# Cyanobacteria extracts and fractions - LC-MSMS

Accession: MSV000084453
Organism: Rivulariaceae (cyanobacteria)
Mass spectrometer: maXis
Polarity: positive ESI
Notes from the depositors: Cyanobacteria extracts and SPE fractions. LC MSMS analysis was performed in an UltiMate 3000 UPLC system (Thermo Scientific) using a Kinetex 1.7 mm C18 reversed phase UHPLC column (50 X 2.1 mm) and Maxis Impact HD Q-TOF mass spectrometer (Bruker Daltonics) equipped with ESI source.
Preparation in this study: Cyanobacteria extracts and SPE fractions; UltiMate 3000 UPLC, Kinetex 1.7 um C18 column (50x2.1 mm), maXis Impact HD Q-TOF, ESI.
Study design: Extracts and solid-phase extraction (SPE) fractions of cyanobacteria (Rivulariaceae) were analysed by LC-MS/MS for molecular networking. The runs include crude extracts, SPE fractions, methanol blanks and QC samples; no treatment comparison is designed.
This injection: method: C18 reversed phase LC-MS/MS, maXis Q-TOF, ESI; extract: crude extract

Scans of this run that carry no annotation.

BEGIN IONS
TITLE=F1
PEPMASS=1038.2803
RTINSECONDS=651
149.023 178
167.036 181
221.069 271
225.028 295
239.081 526
240.082 146
281.039 193
295.093 118
299.051 739
300.052 169
301.049 115
341.007 128
355.062 999
356.063 321
357.059 222
359.022 419
360.021 100
415.031 234
429.083 264
430.083 116
431.084 94
503.104 117
END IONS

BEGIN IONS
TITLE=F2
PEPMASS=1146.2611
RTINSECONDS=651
467.101 204
468.098 134
507.091 99
541.119 999
542.121 432
543.122 315
544.119 139
581.114 386
582.114 151
583.114 88
615.140 396
616.140 172
617.142 82
655.134 128
1077.272 671
1078.272 615
1079.270 583
1080.272 411
1081.271 220
1142.198 118
1143.200 152
1144.171 126
END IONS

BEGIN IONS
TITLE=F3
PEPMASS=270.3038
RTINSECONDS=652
69.038 36
83.054 43
102.101 62
158.169 35
186.204 396
187.207 91
203.085 41
226.238 163
227.240 54
270.304 999
END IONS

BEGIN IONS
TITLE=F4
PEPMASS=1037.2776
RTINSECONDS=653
149.023 141
167.036 164
221.069 269
225.028 215
239.081 464
240.081 111
281.039 252
284.998 99
299.051 632
300.051 135
341.009 104
355.062 999
356.063 322
357.061 159
359.021 319
360.020 100
361.021 66
415.031 225
416.032 94
429.083 236
430.084 130
503.105 99
END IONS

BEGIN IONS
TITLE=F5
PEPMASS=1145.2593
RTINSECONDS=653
467.098 241
468.099 89
507.092 142
541.120 999
542.119 381
543.115 313
544.116 86
581.111 320
582.113 117
583.107 86
615.140 316
616.141 185
617.140 158
655.133 137
1077.270 643
1078.271 662
1079.270 657
1080.269 332
1081.276 133
1141.219 162
1142.216 213
1143.213 188
END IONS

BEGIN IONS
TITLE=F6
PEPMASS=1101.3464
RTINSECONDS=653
167.035 243
221.069 162
239.080 435
299.051 377
300.050 197
301.044 185
355.061 624
356.064 259
357.061 222
359.020 198
429.082 243
467.097 192
468.101 176
541.119 999
542.122 541
543.118 400
581.109 188
615.138 327
616.138 176
617.138 163
1097.230 150
1098.229 165
END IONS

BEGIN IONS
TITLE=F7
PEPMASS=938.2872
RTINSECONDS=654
149.023 229
167.036 69
223.048 139
225.026 87
237.065 455
239.081 123
281.043 126
284.995 95
299.052 177
300.051 88
355.062 999
356.062 259
357.058 169
359.020 370
360.024 118
371.093 375
372.097 95
415.028 87
429.082 202
430.081 218
445.114 129
742.988 67
END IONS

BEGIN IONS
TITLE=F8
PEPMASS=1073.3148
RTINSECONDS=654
223.047 124
239.080 65
281.039 103
284.998 130
297.070 70
299.051 300
300.051 83
341.009 101
355.062 999
356.062 337
357.060 211
359.020 331
360.021 87
371.094 472
372.093 160
373.090 123
429.084 353
430.084 132
431.082 85
445.115 187
446.116 78
503.104 62
END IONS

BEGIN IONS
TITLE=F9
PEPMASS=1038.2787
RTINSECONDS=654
149.024 168
167.035 158
221.068 257
225.027 254
239.081 577
240.081 105
281.039 274
284.998 129
295.091 102
299.050 659
300.052 182
301.047 113
341.008 132
355.062 999
356.062 395
357.060 198
359.020 385
360.021 100
415.031 255
429.082 303
430.084 159
503.104 142
END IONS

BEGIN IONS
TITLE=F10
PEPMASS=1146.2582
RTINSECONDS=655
467.099 293
468.102 114
469.097 77
507.093 107
541.118 999
542.121 516
543.118 324
544.117 138
581.111 341
582.112 222
583.111 113
615.141 365
616.136 174
617.137 123
655.131 165
656.132 62
1077.267 713
1078.271 700
1079.267 642
1080.271 436
1081.264 215
1082.268 100
END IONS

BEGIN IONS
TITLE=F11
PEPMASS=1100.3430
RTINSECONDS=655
167.035 174
221.067 271
239.079 513
240.084 133
299.052 581
300.051 159
355.061 839
356.063 241
357.059 278
359.023 437
415.034 184
429.084 411
430.084 154
467.100 227
541.118 999
542.119 358
543.116 250
581.113 245
615.139 315
617.137 162
1097.241 232
1098.246 153
END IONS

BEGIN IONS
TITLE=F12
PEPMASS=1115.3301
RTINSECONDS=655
221.067 66
223.048 134
225.026 89
239.081 155
281.038 129
284.998 65
299.050 271
341.009 119
355.062 999
356.062 312
357.059 225
359.020 270
371.094 316
372.094 137
373.084 130
415.032 76
429.083 411
430.085 165
431.081 102
445.110 116
446.118 68
503.099 96
END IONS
